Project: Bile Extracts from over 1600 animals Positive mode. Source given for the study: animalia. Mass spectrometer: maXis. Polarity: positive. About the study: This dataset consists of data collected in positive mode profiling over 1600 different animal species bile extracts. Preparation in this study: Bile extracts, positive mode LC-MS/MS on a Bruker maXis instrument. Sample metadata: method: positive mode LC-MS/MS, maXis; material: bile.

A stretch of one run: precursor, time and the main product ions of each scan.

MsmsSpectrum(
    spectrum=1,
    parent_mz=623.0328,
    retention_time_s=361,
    MZ=[125.9925, 168.0025, 204.9741, 245.9362, 248.9836, 269.9341, 287.9509, 289.9425, 290.9290, 291.9329, 309.9520, 329.9587, 331.9505, 333.9449, 349.9589, 351.9592, 353.9583, 371.9616, 373.9630, 391.9778, 393.9673, 394.9746, 395.9687, 411.9811, 413.9731, 415.9703, 455.9840, 457.9907, 475.9923, 477.9900, 478.9878, 540.0070, 541.0084, 558.0147, 559.0262, 623.0338],
    int=[5, 5, 4, 4, 5, 4, 6, 7, 7, 5, 5, 4, 11, 4, 3, 10, 6, 4, 4, 5, 18, 4, 4, 5, 18, 16, 20, 6, 25, 37, 6, 100, 8, 27, 5, 84]
)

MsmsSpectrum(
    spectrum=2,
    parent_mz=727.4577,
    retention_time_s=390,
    MZ=[104.1100, 146.9792, 184.0713, 324.8152, 363.0272, 487.2661, 542.3882, 542.4818, 543.4871, 546.3254, 546.3581, 603.2333, 666.4839, 667.4958, 727.4616],
    int=[5, 12, 11, 4, 3, 6, 4, 22, 12, 3, 4, 3, 13, 7, 100]
)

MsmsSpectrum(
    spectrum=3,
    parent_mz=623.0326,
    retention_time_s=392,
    MZ=[125.9895, 204.9721, 269.9373, 274.9327, 287.9537, 289.9406, 290.9234, 291.9333, 309.9522, 311.9470, 329.9470, 331.9505, 333.9494, 351.9593, 352.9414, 353.9586, 373.9715, 391.9749, 393.9709, 395.9700, 413.9771, 415.9719, 416.9556, 455.9886, 457.9793, 475.9941, 476.9983, 477.9177, 477.9871, 478.9882, 493.9984, 540.0076, 541.0012, 558.0179, 559.0234, 623.0345],
    int=[4, 6, 5, 3, 5, 11, 5, 3, 5, 4, 4, 15, 5, 10, 4, 8, 4, 4, 27, 5, 19, 18, 5, 22, 7, 25, 4, 5, 41, 4, 4, 100, 12, 34, 5, 88]
)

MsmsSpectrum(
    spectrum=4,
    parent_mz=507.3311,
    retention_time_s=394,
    MZ=[104.1057, 105.0074, 124.9974, 126.0240, 132.0935, 161.1355, 184.0723, 301.1523, 325.3144, 339.2768, 343.1905, 363.0547, 507.3293],
    int=[50, 4, 7, 4, 4, 4, 66, 6, 4, 5, 4, 4, 100]
)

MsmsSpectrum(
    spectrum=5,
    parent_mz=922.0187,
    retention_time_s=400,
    MZ=[104.1077, 135.0105, 140.0703, 191.0241, 301.0883, 301.1384, 302.0876, 302.1373, 331.2289, 342.1731, 468.8556, 504.3255, 546.3668, 555.2502, 643.9836, 790.0144, 849.8542, 922.0133],
    int=[4, 5, 4, 4, 9, 32, 4, 4, 3, 4, 4, 3, 6, 4, 4, 4, 3, 100]
)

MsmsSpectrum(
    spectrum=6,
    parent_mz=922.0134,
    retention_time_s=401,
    MZ=[104.1041, 146.9780, 158.9622, 184.0753, 216.9395, 226.9374, 236.1351, 254.1443, 297.2316, 301.0147, 301.1315, 302.1464, 303.2239, 512.8044, 922.0124],
    int=[7, 4, 5, 7, 5, 5, 4, 4, 8, 5, 28, 13, 4, 5, 100]
)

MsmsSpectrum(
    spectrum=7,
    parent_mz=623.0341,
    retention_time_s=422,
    MZ=[206.9666, 245.9339, 269.9345, 274.9294, 287.9433, 289.9372, 290.9269, 291.9394, 292.9280, 311.9446, 329.9581, 331.9510, 333.9492, 351.9580, 353.9573, 371.9597, 373.9586, 393.9678, 394.9768, 395.9637, 411.9796, 413.9789, 414.9735, 415.9711, 416.9568, 455.9888, 457.9786, 475.9926, 477.9899, 478.9885, 540.0059, 541.0096, 558.0128, 559.0278, 602.0149, 623.0323],
    int=[4, 4, 6, 4, 4, 7, 4, 7, 5, 4, 7, 16, 5, 8, 6, 4, 5, 30, 4, 6, 5, 16, 5, 15, 6, 20, 8, 20, 34, 9, 100, 17, 36, 5, 4, 89]
)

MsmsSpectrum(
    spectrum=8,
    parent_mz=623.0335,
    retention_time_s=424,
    MZ=[125.9910, 204.9711, 269.9394, 285.9562, 287.9425, 289.9398, 290.9283, 311.9480, 329.9574, 331.9495, 332.9375, 333.9458, 351.9580, 353.9544, 373.9587, 393.9713, 394.9661, 395.9631, 413.9408, 413.9781, 414.9707, 415.9742, 416.9471, 455.9826, 456.9812, 457.9908, 475.9883, 477.9915, 478.9819, 496.0054, 539.9147, 540.0073, 541.0068, 558.0215, 559.0212, 623.0291],
    int=[5, 5, 5, 4, 5, 7, 6, 6, 4, 10, 5, 5, 12, 5, 6, 22, 3, 4, 4, 14, 4, 14, 3, 22, 3, 7, 27, 33, 7, 3, 8, 100, 13, 34, 6, 80]
)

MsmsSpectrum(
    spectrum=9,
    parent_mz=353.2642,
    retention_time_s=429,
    MZ=[97.0391, 104.0882, 107.0823, 115.0461, 124.9970, 167.0214, 184.0129, 184.0721, 185.0418, 185.0774, 186.0288, 256.2642, 264.2628, 265.2750, 350.2224],
    int=[4, 5, 5, 5, 10, 5, 6, 100, 4, 12, 4, 7, 36, 14, 4]
)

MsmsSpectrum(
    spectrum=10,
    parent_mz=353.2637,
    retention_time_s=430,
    MZ=[124.9936, 140.9965, 177.0427, 184.0349, 184.0738, 185.0702, 264.2060, 264.2681, 265.2343, 265.2739, 296.1815, 353.2611],
    int=[17, 4, 3, 4, 100, 5, 4, 40, 4, 10, 3, 9]
)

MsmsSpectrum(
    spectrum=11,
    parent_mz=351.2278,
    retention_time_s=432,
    MZ=[118.0663, 124.9984, 130.0504, 184.0235, 184.0709, 185.0744, 256.2615, 264.2673, 265.2706, 266.2774, 349.2006],
    int=[6, 12, 6, 8, 100, 7, 11, 82, 12, 5, 7]
)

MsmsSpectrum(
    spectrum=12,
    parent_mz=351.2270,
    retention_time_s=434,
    MZ=[124.9926, 184.0713, 185.0773, 264.2652, 265.2716, 349.1637],
    int=[11, 100, 6, 52, 21, 10]
)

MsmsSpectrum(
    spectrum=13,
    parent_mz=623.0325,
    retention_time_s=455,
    MZ=[125.9763, 245.9362, 267.9442, 269.9316, 274.9332, 289.9333, 290.9279, 292.9278, 309.9630, 311.9534, 329.9621, 331.9563, 333.9379, 349.9565, 351.9644, 352.9406, 353.9509, 373.9706, 391.9775, 393.9718, 395.9733, 411.9753, 413.9754, 415.9793, 455.9928, 457.9743, 475.9891, 476.9975, 477.9888, 478.9728, 540.0052, 541.0068, 558.0167, 559.0134, 621.2046, 623.0306],
    int=[4, 5, 3, 5, 3, 5, 5, 4, 4, 3, 5, 21, 4, 4, 12, 6, 5, 3, 4, 21, 6, 6, 13, 13, 21, 8, 23, 4, 41, 5, 100, 16, 37, 5, 3, 82]
)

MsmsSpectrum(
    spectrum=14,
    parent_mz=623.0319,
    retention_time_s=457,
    MZ=[125.9915, 182.9691, 269.9432, 274.9355, 287.9448, 289.9479, 290.9291, 291.9413, 309.9518, 311.9456, 329.9557, 331.9521, 349.9648, 351.9544, 352.9348, 353.9482, 354.9282, 373.9630, 391.9752, 393.9671, 395.9705, 411.9780, 413.9691, 415.9294, 415.9724, 455.9239, 455.9914, 457.9769, 475.9917, 477.9906, 478.9830, 540.0065, 541.0164, 558.0148, 559.0275, 623.0332],
    int=[4, 4, 5, 6, 4, 9, 6, 7, 5, 5, 5, 12, 4, 12, 6, 8, 5, 6, 4, 27, 4, 5, 11, 5, 18, 5, 21, 4, 19, 44, 4, 99, 10, 32, 4, 100]
)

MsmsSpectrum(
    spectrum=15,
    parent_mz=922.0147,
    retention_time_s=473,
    MZ=[135.0000, 143.0948, 146.9810, 158.9660, 174.9573, 200.9571, 216.9224, 226.9580, 242.9245, 270.9632, 283.9984, 301.1348, 378.8224, 446.8859, 625.5170, 724.5242, 725.5596, 749.5114, 750.3344, 782.5000, 783.5560, 790.0023, 808.5283, 808.5988, 809.6063, 855.5157, 922.0092],
    int=[7, 5, 23, 7, 6, 8, 6, 11, 6, 6, 5, 11, 6, 7, 7, 6, 6, 8, 5, 6, 11, 9, 7, 7, 6, 5, 100]
)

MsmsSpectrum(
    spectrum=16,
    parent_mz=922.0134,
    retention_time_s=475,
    MZ=[146.9859, 226.9572, 301.1415, 302.1404, 310.9198, 316.7962, 396.9205, 535.0185, 625.3757, 625.5064, 626.5032, 723.4698, 782.5381, 783.5109, 783.5789, 784.6028, 808.5848, 809.5768, 865.5563, 922.0172],
    int=[17, 6, 9, 6, 7, 5, 5, 5, 5, 7, 6, 6, 12, 7, 10, 6, 10, 7, 6, 100]
)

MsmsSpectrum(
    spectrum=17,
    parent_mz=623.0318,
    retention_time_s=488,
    MZ=[125.9927, 204.9658, 248.9810, 285.9555, 287.9521, 289.9407, 290.9289, 292.9268, 329.9688, 331.9572, 333.9630, 351.9583, 352.9435, 353.9510, 371.9632, 373.9656, 391.9687, 393.9723, 395.9308, 395.9651, 411.9850, 413.9779, 415.9715, 416.9331, 455.9866, 457.9861, 475.9967, 477.9177, 477.9879, 478.9685, 539.8420, 540.0069, 541.0104, 558.0135, 602.0292, 623.0312],
    int=[6, 4, 4, 4, 8, 7, 6, 4, 4, 9, 4, 9, 6, 7, 6, 10, 4, 21, 5, 4, 4, 17, 17, 4, 13, 8, 23, 5, 38, 5, 4, 100, 10, 25, 4, 77]
)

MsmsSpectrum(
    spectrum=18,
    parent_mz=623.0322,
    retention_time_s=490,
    MZ=[245.9367, 254.9230, 267.9421, 269.9397, 289.9482, 290.9310, 291.9379, 309.9491, 310.0175, 311.9476, 331.9524, 333.9487, 349.9703, 351.9177, 351.9557, 353.9363, 371.9539, 373.9592, 393.9719, 413.9722, 415.9674, 416.9509, 455.9861, 457.9644, 475.9946, 477.9899, 479.0023, 496.0068, 520.0021, 540.0075, 541.0045, 558.0179, 559.0219, 560.0192, 623.0358],
    int=[4, 4, 4, 6, 4, 7, 3, 3, 3, 6, 13, 3, 4, 3, 9, 6, 4, 8, 17, 18, 13, 4, 14, 5, 21, 31, 6, 5, 3, 100, 11, 25, 6, 3, 77]
)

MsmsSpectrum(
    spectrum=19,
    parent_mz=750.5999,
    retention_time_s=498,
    MZ=[158.9587, 184.0744, 185.0758, 200.9569, 216.9185, 226.9477, 301.1367, 326.2947, 360.3299, 410.8743, 413.1327, 413.1927, 413.2656, 414.2685, 415.2864, 613.5558],
    int=[4, 44, 5, 3, 9, 10, 10, 7, 4, 5, 3, 8, 100, 21, 3, 3]
)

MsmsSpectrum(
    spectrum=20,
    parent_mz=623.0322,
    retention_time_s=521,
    MZ=[200.9492, 204.9716, 216.9220, 226.9518, 245.9310, 250.8896, 274.9329, 287.9504, 289.9345, 290.9283, 291.9392, 309.9341, 311.9496, 331.9512, 333.9485, 336.9577, 351.9540, 353.9598, 373.9615, 391.9737, 393.9699, 395.9725, 413.9786, 414.9687, 415.9766, 455.9942, 457.9600, 457.9877, 475.9864, 477.9927, 478.9869, 540.0076, 541.0181, 558.0195, 621.0318, 623.0312],
    int=[4, 6, 9, 19, 5, 5, 5, 11, 10, 5, 4, 4, 6, 18, 5, 5, 9, 4, 10, 5, 22, 4, 15, 6, 18, 25, 5, 6, 17, 45, 6, 88, 11, 27, 4, 100]
)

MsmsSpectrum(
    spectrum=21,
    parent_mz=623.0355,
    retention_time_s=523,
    MZ=[125.9920, 158.9643, 204.9748, 216.9279, 226.9409, 265.9454, 267.9387, 269.9405, 285.9535, 287.9464, 289.9427, 291.9335, 331.9564, 351.9672, 353.9572, 371.9475, 393.9656, 395.9464, 395.9694, 413.9775, 414.9670, 415.9774, 455.9065, 455.9862, 456.9988, 457.9815, 475.9912, 477.9057, 477.9898, 478.9942, 539.8044, 540.0091, 541.0100, 558.0151, 559.0481, 623.0291],
    int=[5, 9, 7, 12, 9, 5, 5, 5, 6, 6, 9, 5, 14, 5, 8, 5, 17, 6, 6, 12, 5, 20, 6, 20, 5, 10, 20, 5, 41, 9, 5, 100, 16, 28, 6, 68]
)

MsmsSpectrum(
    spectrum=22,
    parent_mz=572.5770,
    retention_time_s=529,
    MZ=[134.9992, 175.0285, 184.8916, 200.9562, 216.9203, 252.8847, 310.8433, 530.3655, 570.5154, 570.5715, 572.5799],
    int=[5, 6, 14, 7, 7, 6, 6, 5, 12, 14, 100]
)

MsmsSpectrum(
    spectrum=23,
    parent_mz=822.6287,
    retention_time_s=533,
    MZ=[146.9792, 147.9972, 158.9678, 184.0744, 208.8794, 216.9139, 218.9120, 226.9230, 226.9490, 232.8939, 274.8896, 294.9375, 298.2187, 301.1477, 336.9187, 352.8784, 364.8813, 394.8831, 571.5157, 640.4539, 694.5045, 759.4997, 761.5479],
    int=[4, 6, 5, 100, 3, 11, 5, 5, 20, 4, 4, 6, 3, 5, 3, 4, 3, 3, 6, 3, 6, 3, 4]
)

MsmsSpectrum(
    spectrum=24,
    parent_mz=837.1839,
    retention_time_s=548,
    MZ=[135.0011, 146.9805, 147.9795, 158.9637, 162.0441, 184.0725, 185.0805, 200.9483, 216.9243, 218.9143, 224.9888, 226.9506, 228.9519, 232.9086, 240.0892, 264.8532, 270.9651, 284.9138, 301.0678, 310.8214, 328.9057, 343.0925, 356.0753, 359.1824, 362.9170, 368.8879, 430.9054, 436.8520, 452.8474, 538.6891, 556.7674, 653.5294, 653.6155, 777.5302, 782.5572, 835.5827],
    int=[5, 17, 4, 5, 4, 100, 9, 10, 10, 4, 4, 65, 5, 5, 4, 4, 6, 8, 4, 4, 4, 6, 4, 4, 5, 9, 4, 4, 4, 4, 4, 5, 4, 5, 4, 5]
)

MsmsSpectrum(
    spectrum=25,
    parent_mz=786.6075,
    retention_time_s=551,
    MZ=[146.9778, 184.0722, 185.0777, 216.9206, 217.9258, 226.9493],
    int=[4, 100, 15, 9, 4, 12]
)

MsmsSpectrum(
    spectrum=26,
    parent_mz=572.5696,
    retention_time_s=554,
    MZ=[135.0028, 158.9286, 158.9611, 162.0469, 174.9816, 184.8927, 216.9241, 226.9290, 226.9607, 241.0654, 243.9276, 266.1028, 301.1355, 353.2282, 570.5558, 572.5739],
    int=[2, 2, 4, 3, 2, 4, 3, 2, 3, 3, 2, 2, 3, 2, 4, 100]
)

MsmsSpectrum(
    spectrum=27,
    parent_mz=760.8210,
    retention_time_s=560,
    MZ=[124.9656, 158.9636, 176.9630, 184.0165, 184.0733, 185.0851, 200.9534, 206.8924, 216.8612, 216.9207, 218.9233, 226.9503, 227.9494, 250.9010, 276.9449, 284.8764, 294.9433, 295.8948, 317.0590, 352.8997, 362.9176, 387.9321, 419.8343, 420.8824, 422.8811, 556.8087],
    int=[3, 16, 3, 4, 100, 7, 3, 5, 4, 49, 13, 85, 4, 4, 4, 4, 9, 3, 3, 16, 6, 4, 4, 6, 4, 3]
)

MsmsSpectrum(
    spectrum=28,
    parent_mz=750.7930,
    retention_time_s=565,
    MZ=[156.9881, 158.9626, 200.9485, 206.9003, 208.8895, 216.9204, 218.9213, 220.0094, 226.9521, 269.9561, 270.9808, 294.9311, 334.8280, 342.8484, 344.8586, 352.8829, 410.8571, 413.0044, 439.2815, 570.5229, 694.4886],
    int=[5, 23, 8, 6, 8, 94, 41, 5, 100, 7, 5, 11, 6, 12, 6, 10, 11, 5, 5, 7, 5]
)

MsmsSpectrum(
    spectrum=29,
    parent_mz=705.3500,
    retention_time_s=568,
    MZ=[124.9408, 142.9396, 158.9615, 164.9226, 184.0726, 190.0517, 200.9486, 206.8757, 216.9244, 222.8834, 226.9521, 227.9502, 232.9098, 271.0603, 294.9419, 298.9992, 310.9247, 311.0011, 362.9296, 423.2576, 430.9134, 457.2366, 498.9085, 502.3697, 569.3753, 570.3765],
    int=[6, 7, 18, 30, 9, 5, 15, 10, 19, 11, 100, 12, 11, 6, 12, 5, 5, 7, 6, 5, 5, 5, 6, 5, 16, 5]
)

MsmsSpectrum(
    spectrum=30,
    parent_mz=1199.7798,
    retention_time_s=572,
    MZ=[216.9235, 226.9379, 326.9178, 370.9171, 528.6843, 656.8091, 1197.6749, 1197.7623, 1199.7782],
    int=[2, 3, 2, 2, 2, 2, 2, 3, 100]
)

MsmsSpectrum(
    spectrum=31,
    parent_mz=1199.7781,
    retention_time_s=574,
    MZ=[107.9454, 149.1297, 158.9440, 161.1126, 216.9262, 226.9525, 241.0701, 352.8806, 356.0543, 386.7163, 412.8530, 430.8722, 432.9084, 480.8576, 598.8161, 732.4614, 766.7706, 966.2394, 1099.9697, 1197.7633, 1199.7803],
    int=[5, 5, 5, 6, 14, 58, 5, 6, 5, 6, 7, 5, 7, 6, 5, 6, 6, 6, 5, 10, 100]
)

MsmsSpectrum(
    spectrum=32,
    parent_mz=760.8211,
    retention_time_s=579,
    MZ=[125.0034, 158.9651, 162.0468, 164.9182, 176.0668, 184.0720, 200.9543, 216.8305, 216.9245, 218.9122, 218.9746, 222.8778, 226.9517, 284.9024, 286.9047, 294.9451, 301.9748, 310.9267, 352.8232, 352.8964, 354.8939, 360.7444, 363.9411, 373.2464, 380.9573, 382.2878, 420.8898, 422.8860, 430.9123, 433.1657, 693.4816],
    int=[3, 20, 3, 4, 6, 44, 8, 3, 67, 17, 3, 5, 100, 4, 5, 9, 4, 4, 3, 19, 3, 3, 4, 3, 3, 4, 9, 4, 6, 3, 4]
)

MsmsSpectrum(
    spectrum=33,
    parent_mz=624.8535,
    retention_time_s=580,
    MZ=[134.9966, 149.0172, 158.9619, 162.0482, 164.9239, 200.9466, 208.9792, 216.9200, 218.9224, 226.9522, 288.9350, 294.9397, 352.8974, 393.9489, 393.9745, 455.9926, 475.9713, 475.9943, 477.9879, 539.9887, 541.0112, 558.0206, 621.8064, 622.0258, 622.9230, 623.0259],
    int=[3, 3, 19, 4, 7, 5, 3, 23, 9, 40, 4, 4, 3, 4, 5, 6, 5, 5, 11, 13, 5, 8, 3, 100, 4, 19]
)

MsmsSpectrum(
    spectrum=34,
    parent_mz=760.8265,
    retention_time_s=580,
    MZ=[135.0027, 158.9637, 164.9238, 177.0175, 184.0274, 184.0728, 192.9194, 200.9041, 200.9499, 216.9256, 217.0316, 217.9267, 218.9193, 222.8664, 226.9500, 243.9410, 264.2758, 270.9819, 278.8843, 284.9163, 294.9253, 294.9507, 315.1690, 352.8863, 353.8983, 354.8890, 362.9336, 420.8820, 422.8881, 429.2007, 430.8504, 489.3983, 757.5114],
    int=[6, 20, 4, 5, 5, 42, 4, 4, 12, 45, 4, 6, 24, 9, 100, 4, 4, 4, 5, 8, 9, 8, 4, 15, 4, 6, 10, 14, 4, 4, 4, 4, 5]
)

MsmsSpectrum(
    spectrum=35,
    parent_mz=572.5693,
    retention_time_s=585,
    MZ=[135.0023, 158.9614, 164.9241, 176.0779, 200.9571, 216.9222, 226.9530, 242.8456, 244.9223, 340.9769, 570.2260, 570.5647, 572.5735],
    int=[3, 5, 8, 2, 3, 5, 3, 2, 2, 2, 2, 3, 100]
)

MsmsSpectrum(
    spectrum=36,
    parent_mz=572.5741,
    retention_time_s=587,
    MZ=[134.9965, 158.9633, 162.0484, 163.0575, 164.9183, 176.0456, 176.0670, 184.9725, 193.0062, 198.8722, 226.9466, 243.9444, 251.0227, 282.9912, 299.0890, 438.2762, 528.5619, 570.5580, 572.5778],
    int=[3, 3, 4, 2, 3, 2, 5, 2, 2, 2, 3, 2, 2, 3, 2, 2, 2, 5, 100]
)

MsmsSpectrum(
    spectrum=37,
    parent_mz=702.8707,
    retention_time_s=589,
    MZ=[158.9637, 176.0645, 216.9250, 218.9193, 226.9503, 227.9517, 264.8507, 294.9366, 362.9310, 430.9150],
    int=[21, 4, 13, 4, 100, 3, 5, 5, 9, 4]
)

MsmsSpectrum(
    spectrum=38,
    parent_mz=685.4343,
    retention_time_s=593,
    MZ=[685.4343],
    int=[100]
)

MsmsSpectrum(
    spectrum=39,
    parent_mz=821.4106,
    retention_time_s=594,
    MZ=[157.0843, 184.0721, 200.9447, 206.8814, 216.9230, 218.9192, 226.9496, 227.9554, 284.9056, 352.8968, 354.8903, 362.9302, 410.8591, 420.8840, 685.2629, 685.4374, 686.2972, 686.4339, 687.4423],
    int=[3, 3, 3, 3, 25, 13, 25, 3, 3, 9, 7, 5, 5, 4, 3, 100, 4, 41, 10]
)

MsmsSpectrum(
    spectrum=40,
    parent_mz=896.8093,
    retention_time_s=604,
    MZ=[158.9638, 200.9558, 216.8813, 216.9206, 218.8935, 218.9233, 226.9489, 227.9492, 232.9007, 235.1161, 241.0732, 243.9397, 284.9065, 288.0046, 294.9325, 295.9424, 297.9890, 332.9709, 336.9468, 352.8695, 352.8971, 354.8958, 360.9464, 362.9304, 420.8790, 422.8826, 430.9103, 436.9315, 472.8788, 490.8849, 556.8493, 556.8865, 558.8834, 624.8266, 691.5184, 825.4715],
    int=[15, 9, 4, 39, 8, 14, 100, 13, 5, 4, 6, 5, 5, 5, 7, 5, 6, 6, 4, 13, 25, 11, 4, 16, 18, 13, 14, 4, 5, 4, 10, 6, 6, 5, 6, 4]
)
